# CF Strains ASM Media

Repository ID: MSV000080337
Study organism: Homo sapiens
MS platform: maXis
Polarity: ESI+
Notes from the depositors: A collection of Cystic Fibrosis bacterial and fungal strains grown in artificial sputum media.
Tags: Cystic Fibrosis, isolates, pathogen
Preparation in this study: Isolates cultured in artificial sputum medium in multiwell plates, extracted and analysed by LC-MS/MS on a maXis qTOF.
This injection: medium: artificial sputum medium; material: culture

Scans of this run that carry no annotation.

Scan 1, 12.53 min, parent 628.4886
{"peakList": [[563.5018,10],[562.5021,11],[561.4996,34],[560.5007,100],[547.0194,7],[485.4634,7],[485.3627,9],[481.2984,9],[355.1278,7],[343.2269,9],[321.3292,7],[313.2702,9],[297.2810,8],[45.0316,8]]}

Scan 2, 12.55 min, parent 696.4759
{"peakList": [[694.4493,10],[693.6346,7],[562.5015,17],[561.5049,34],[560.6506,9],[560.5007,100],[538.6007,7],[513.6238,9],[332.9233,7],[329.8005,7],[274.8759,7],[264.9774,8],[250.9719,7],[205.1337,9]]}

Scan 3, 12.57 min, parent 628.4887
{"peakList": [[585.3900,4],[566.9722,3],[563.5130,5],[562.5065,12],[561.5046,50],[560.5019,100],[559.5841,4],[558.8743,3],[528.3482,4],[519.9788,4],[422.2503,4],[358.1428,4],[281.0542,4],[101.0692,4]]}

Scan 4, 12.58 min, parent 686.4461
{"peakList": [[684.9290,10],[684.5400,10],[684.3569,11],[683.5442,14],[668.5880,9],[562.5067,16],[561.5085,41],[560.5018,100],[560.2285,17],[359.2082,10],[178.1178,11],[141.0906,11],[133.0850,10],[111.1239,9]]}

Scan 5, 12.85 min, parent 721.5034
{"peakList": [[685.4290,100],[650.1337,17],[610.5958,14],[607.3902,21],[542.4761,15],[534.5787,18],[496.2770,17],[495.2581,40],[242.2841,17],[235.1344,14],[203.0264,18],[135.1033,20],[133.0387,17],[107.0852,14]]}

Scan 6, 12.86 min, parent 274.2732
{"peakList": [[272.1995,29],[256.2583,18],[230.1234,17],[228.1068,13],[202.0859,23],[200.0745,12],[188.0700,34],[175.0630,100],[174.0553,12],[173.0782,13],[159.0670,36],[148.0826,25],[146.0617,21],[119.0728,12]]}

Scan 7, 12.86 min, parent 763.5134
{"peakList": [[761.5823,9],[681.0200,9],[594.3678,7],[538.4019,10],[537.3912,28],[522.3367,9],[496.2656,9],[261.1776,7],[185.0736,10],[184.0729,35],[111.1151,7],[102.1308,6],[101.0711,100],[85.8646,8]]}

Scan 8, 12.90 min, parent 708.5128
{"peakList": [[665.4675,14],[664.4592,23],[663.4587,65],[609.3907,18],[608.3890,53],[607.4740,11],[607.3928,100],[552.3367,34],[551.4235,13],[551.3274,54],[527.1024,10],[496.2636,18],[495.2707,54],[387.2343,10]]}

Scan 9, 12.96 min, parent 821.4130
{"peakList": [[686.4404,45],[685.5182,14],[685.4391,100],[659.5850,14],[591.3730,14],[267.2653,16],[200.1153,17],[160.1322,14],[160.1146,15],[160.0757,34],[158.0977,23],[156.1420,28],[156.1078,16],[155.1308,15]]}

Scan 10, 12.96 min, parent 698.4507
{"peakList": [[698.4584,100],[664.4659,59],[663.4399,47],[617.4965,50],[608.3997,43],[577.5071,47],[562.5166,49],[535.0424,53],[475.2668,48],[371.1026,41],[200.1238,52],[157.1203,43],[145.0859,50],[87.0444,44]]}

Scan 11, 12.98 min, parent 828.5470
{"peakList": [[685.4285,11],[543.3919,10],[389.2596,12],[243.1341,10],[223.0952,10],[221.0867,11],[190.0868,13],[168.1177,10],[167.0997,20],[166.0982,100],[165.1118,40],[164.1198,22],[124.0863,37],[80.8816,10]]}

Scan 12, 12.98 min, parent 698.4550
{"peakList": [[698.4635,83],[666.1299,60],[664.4462,64],[629.5076,79],[628.6451,66],[599.4884,60],[560.5022,100],[499.5955,70],[389.2518,71],[337.2954,60],[319.2173,58],[305.1620,66],[206.1410,76],[203.1211,56]]}

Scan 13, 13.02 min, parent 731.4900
{"peakList": [[728.4661,7],[727.4760,4],[689.4511,6],[688.4403,21],[687.5471,4],[687.4447,90],[686.5380,3],[686.4394,100],[685.4360,24],[663.4608,3],[551.3370,3],[195.1549,4],[184.0706,3]]}

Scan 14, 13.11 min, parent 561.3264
{"peakList": [[561.3227,100],[559.6031,17],[559.5175,73],[559.3752,39],[548.1973,16],[515.3188,22],[514.4545,14],[309.3286,14],[243.2979,17],[235.1201,14],[206.7803,13],[195.1072,13],[162.9994,15],[118.9713,13]]}

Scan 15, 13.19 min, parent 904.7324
{"peakList": [[663.4476,17],[608.3978,14],[607.3832,22],[599.5134,12],[575.4957,21],[477.9906,12],[257.0746,13],[247.1669,17],[243.2848,18],[242.2836,100],[226.9486,23],[206.1377,14],[146.9807,13],[118.8933,14]]}

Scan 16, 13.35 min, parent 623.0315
{"peakList": [[623.0267,63],[558.0212,28],[540.9930,20],[540.0064,100],[514.0308,18],[477.9835,24],[413.9839,25],[393.9723,41],[344.7132,19],[287.9545,17],[285.1985,18],[266.9232,21],[204.9749,16],[184.8905,28]]}

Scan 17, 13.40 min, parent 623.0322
{"peakList": [[623.0339,100],[542.0190,24],[541.0060,25],[540.0027,97],[520.0134,23],[497.0463,31],[492.1568,22],[475.9908,31],[455.9866,25],[393.9664,27],[351.9592,26],[311.2750,22],[285.9588,27],[108.0440,23]]}

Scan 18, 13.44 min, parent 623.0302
{"peakList": [[623.0311,99],[558.0145,62],[540.0052,100],[477.9900,32],[475.9933,45],[455.9910,64],[415.9767,24],[411.9823,22],[393.9694,50],[351.9655,24],[344.0632,21],[331.9442,25],[269.9373,28],[124.0013,21]]}
